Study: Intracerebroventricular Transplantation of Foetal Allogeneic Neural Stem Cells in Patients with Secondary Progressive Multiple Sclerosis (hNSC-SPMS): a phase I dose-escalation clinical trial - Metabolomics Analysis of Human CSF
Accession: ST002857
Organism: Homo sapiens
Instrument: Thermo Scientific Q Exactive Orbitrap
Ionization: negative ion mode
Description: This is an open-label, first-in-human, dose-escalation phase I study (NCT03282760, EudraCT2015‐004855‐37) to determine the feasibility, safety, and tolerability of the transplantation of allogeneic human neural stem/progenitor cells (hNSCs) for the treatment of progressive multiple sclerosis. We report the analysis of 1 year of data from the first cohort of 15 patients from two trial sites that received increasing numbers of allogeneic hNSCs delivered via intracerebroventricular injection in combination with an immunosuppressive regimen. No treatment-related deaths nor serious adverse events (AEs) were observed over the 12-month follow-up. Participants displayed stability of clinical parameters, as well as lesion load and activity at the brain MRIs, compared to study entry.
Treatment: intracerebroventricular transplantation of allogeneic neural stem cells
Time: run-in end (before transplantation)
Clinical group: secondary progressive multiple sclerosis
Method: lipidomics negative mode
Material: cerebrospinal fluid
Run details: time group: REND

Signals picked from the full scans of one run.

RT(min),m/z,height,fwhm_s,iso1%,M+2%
0.06,215.1399,7.5e3,3,-,-
0.07,324.1934,8.1e3,6,-,-
0.08,305.1623,1.1e4,7,-,-
0.08,156.0770,7.0e3,3,-,-
0.09,216.0889,8.6e3,7,-,-
0.09,134.0600,8.4e3,5,-,-
0.09,250.1452,1.3e4,4,-,-
0.09,182.1010,7.8e3,5,-,-
0.10,521.0834,5.5e4,6,47,35
0.10,233.1547,4.1e4,5,-,-
0.10,191.1072,1.7e4,4,-,-
0.10,150.0010,1.5e4,4,-,-
0.10,672.1003,1.2e4,6,-,-
0.10,242.0559,1.1e4,4,-,-
0.10,265.1310,1.1e4,7,-,-
0.10,303.1832,9.7e3,4,-,-
0.10,172.0873,8.4e3,7,-,-
0.11,283.1919,1.2e4,3,-,-
0.11,596.1231,1.1e4,4,-,-
0.11,270.2524,1.1e4,4,-,-
0.11,283.2284,1.1e4,6,-,-
0.11,242.1399,1.0e4,3,-,-
0.11,299.1516,9.4e3,3,-,-
0.11,197.1179,9.3e3,2,-,-
0.11,201.1131,9.3e3,4,-,-
0.11,203.0822,9.2e3,5,-,-
0.11,172.0509,8.8e3,3,-,-
0.11,392.0745,8.5e3,3,-,-
0.12,256.8659,1.1e4,2,-,-
0.12,190.0617,9.2e3,4,-,-
0.12,183.1384,9.1e3,3,-,-
0.12,213.1132,8.6e3,4,-,-
0.12,154.1058,8.3e3,4,-,-
0.12,244.1094,1.1e4,6,-,-
0.12,319.1778,8.8e3,2,-,-
0.12,189.0664,8.1e3,2,-,-
0.13,227.1288,1.1e4,3,-,-
0.13,257.1760,1.1e4,2,-,-
0.13,133.0509,9.7e3,7,-,-
0.13,197.1542,9.5e3,4,-,-
0.13,226.1085,8.9e3,4,-,-
0.14,146.0350,9.2e3,2,-,-
0.14,189.1239,8.0e3,4,-,-
0.14,596.1015,1.2e4,5,-,-
0.14,207.0772,1.0e4,7,-,-
0.14,230.0935,8.3e3,4,-,-
0.15,294.1464,1.0e4,7,-,-
0.24,204.9413,8.2e4,7,-,-
0.26,412.8443,9.3e4,5,-,-
0.26,636.7212,9.2e4,5,-,-
0.26,748.6432,9.2e4,5,-,-
0.26,647.1297,9.1e4,8,-,-
0.26,242.9187,8.9e4,5,-,-
0.26,376.8970,7.4e4,6,-,-
0.28,406.9253,8.9e4,9,-,-
0.28,682.8138,8.9e4,8,-,-
0.28,740.7722,8.6e4,6,-,-
0.28,450.9517,8.4e4,5,-,-
0.28,456.7691,7.9e4,5,-,-
0.28,578.7633,7.5e4,6,-,-
0.28,460.8487,7.4e4,10,-,-
0.30,506.9381,9.3e4,9,-,-
0.30,570.9320,9.0e4,9,-,-
0.30,624.9397,8.5e4,5,-,-
0.30,398.9902,8.0e4,10,-,-
0.32,588.8583,9.3e4,5,-,-
0.32,600.9215,8.9e4,5,-,-
0.32,164.0710,8.9e4,5,-,-
0.32,163.0603,8.6e4,5,-,-
0.32,473.0750,8.5e4,5,-,-
0.32,391.0720,7.8e4,5,-,-
0.32,309.0686,7.6e4,5,-,-
0.32,413.0538,7.1e4,5,-,-
0.32,240.9652,7.1e4,6,-,-
0.32,154.0613,5.3e4,8,-,-
0.35,701.0235,9.2e4,5,-,-
0.35,960.8868,8.8e4,3,-,-
0.35,568.9781,8.2e4,6,-,-
0.35,486.8913,8.0e4,4,-,-
0.35,198.8918,7.0e4,6,-,-
0.35,624.8827,7.0e4,4,-,-
0.35,500.9521,6.6e4,5,-,-
0.35,796.8778,6.4e4,5,-,-
0.35,544.9593,6.2e4,4,-,-
0.35,542.8786,6.2e4,4,-,-
0.35,626.9634,5.3e4,4,-,-
0.37,880.9621,9.1e4,4,-,-
0.37,820.9219,8.8e4,3,-,-
0.37,592.9394,8.6e4,5,-,-
0.37,844.9654,8.5e4,4,-,-
0.37,413.0037,8.5e4,7,-,-
0.37,812.9376,8.4e4,3,-,-
0.37,706.8850,8.1e4,4,-,-
0.37,536.9341,7.9e4,6,-,-
0.37,674.9424,7.8e4,5,-,-
0.37,860.9961,7.5e4,3,-,-
0.37,484.9205,7.4e4,5,-,-
0.37,782.9437,7.4e4,3,-,-
0.37,926.9685,7.3e4,3,-,-
0.37,630.9604,7.2e4,4,-,-
0.37,495.0082,7.0e4,7,-,-
0.37,676.9795,6.7e4,5,-,-
0.37,510.9360,6.7e4,4,-,-
0.37,606.9165,6.5e4,3,-,-
0.37,224.9336,6.3e4,4,-,-
0.37,1008.9703,5.8e4,4,-,-
0.38,508.9646,8.9e4,5,-,-
0.38,754.9765,8.9e4,5,-,-
0.38,762.9624,8.9e4,4,-,-
0.38,426.9615,8.7e4,5,-,-
0.38,598.9554,8.7e4,5,-,-
0.38,700.9408,7.6e4,4,-,-
0.38,372.9277,6.6e4,6,-,-
0.38,712.9634,5.6e4,3,-,-
0.38,806.9882,5.5e4,5,-,-
0.38,151.0503,4.0e4,45,-,-
0.38,518.9680,4.0e4,4,-,-
0.38,524.9130,3.7e4,3,-,-
0.39,262.9295,7.0e4,5,-,-
0.39,222.1246,6.5e4,50,-,-
0.39,236.1402,6.1e4,69,-,-
0.39,360.9901,5.9e4,5,-,-
0.39,344.9586,5.5e4,4,-,-
0.39,411.0239,5.3e4,4,-,-
0.39,600.9715,4.6e4,4,-,-
0.39,454.9308,4.5e4,4,-,-
0.39,248.9969,4.1e4,5,-,-
0.39,352.9458,4.0e4,4,-,-
0.39,436.9648,3.3e4,3,-,-
0.39,638.9476,3.2e4,2,-,-
0.39,231.0904,3.0e4,7,-,-
0.40,227.0411,8.3e4,5,-,-
0.40,204.9702,6.1e4,4,-,-
0.40,248.1406,5.5e4,101,-,-
0.40,232.9654,4.7e4,4,-,-
0.40,229.1093,4.2e4,39,-,-
0.40,203.0933,3.9e4,44,-,-
0.40,282.9582,3.9e4,6,-,-
0.40,634.9994,3.4e4,3,-,-
0.41,224.0317,8.9e4,5,-,-
0.41,227.1011,7.5e4,8,-,-
0.41,173.1036,6.1e4,12,-,-
0.41,145.0972,5.9e4,13,-,-
0.41,434.9487,5.8e4,3,-,-
0.41,146.0238,3.8e4,5,-,-
0.41,226.0066,2.1e4,12,-,-
0.41,255.1076,4.7e4,8,-,-
0.41,210.1243,3.4e4,73,-,-
0.41,470.9983,2.5e4,3,-,-
0.41,223.1084,2.1e4,52,-,-
0.42,181.0976,7.3e4,126,-,-
0.42,163.0868,7.0e4,46,-,-
0.42,176.0822,6.9e4,60,-,-
0.42,202.0981,4.5e4,47,-,-
0.42,220.1090,4.4e4,46,-,-
0.42,179.0818,4.4e4,65,-,-
0.42,463.0125,3.5e4,7,-,-
0.42,552.9990,3.3e4,4,-,-
0.42,171.0669,2.7e4,45,-,-
0.42,249.1358,2.5e4,42,-,-
0.42,405.0243,2.1e4,4,-,-
0.42,150.0550,2.0e4,93,-,-
0.43,242.1761,4.4e4,6,-,-
0.43,153.0660,3.7e4,87,-,-
0.43,381.0096,2.9e4,15,-,-
0.43,175.0617,1.7e4,44,-,-
0.43,258.9843,1.6e4,6,-,-
0.44,266.1513,2.3e4,32,-,-
0.44,213.1241,2.1e4,45,-,-
0.44,157.0511,1.9e4,46,-,-
0.44,263.0955,1.8e4,15,-,-
0.44,250.1197,2.6e4,61,-,-
0.44,192.0772,2.5e4,45,-,-
0.44,244.1203,1.4e4,36,-,-
0.45,174.0665,3.2e4,44,-,-
0.45,337.2364,2.0e4,13,-,-
0.46,292.1672,1.4e4,39,-,-
0.46,176.9802,2.3e4,8,-,-
0.46,262.1202,1.1e4,3,-,-
0.47,142.0863,1.3e4,58,-,-
0.47,227.0935,1.1e4,37,-,-
0.47,232.1203,1.0e4,5,-,-
0.47,185.1289,9.5e3,5,-,-
0.48,167.0817,6.3e4,116,-,-
0.48,217.1092,4.4e4,44,-,-
0.48,299.0066,4.3e4,25,-,-
0.48,191.0933,3.1e4,47,-,-
0.48,230.1045,1.2e4,37,-,-
0.48,242.1398,1.1e4,3,-,-
0.48,211.1337,9.9e3,2,-,-
0.49,165.0660,4.3e4,65,-,-
0.49,130.0399,3.5e4,69,-,-
0.49,132.0556,3.1e4,51,-,-
0.49,180.1135,2.2e4,43,-,-
0.49,238.1560,2.1e4,49,-,-
0.49,133.0396,2.1e4,45,-,-
0.49,262.1025,2.0e4,10,-,-
0.49,351.0164,1.8e4,32,-,-
0.49,200.0824,1.7e4,58,-,-
0.49,321.1199,1.5e4,7,-,-
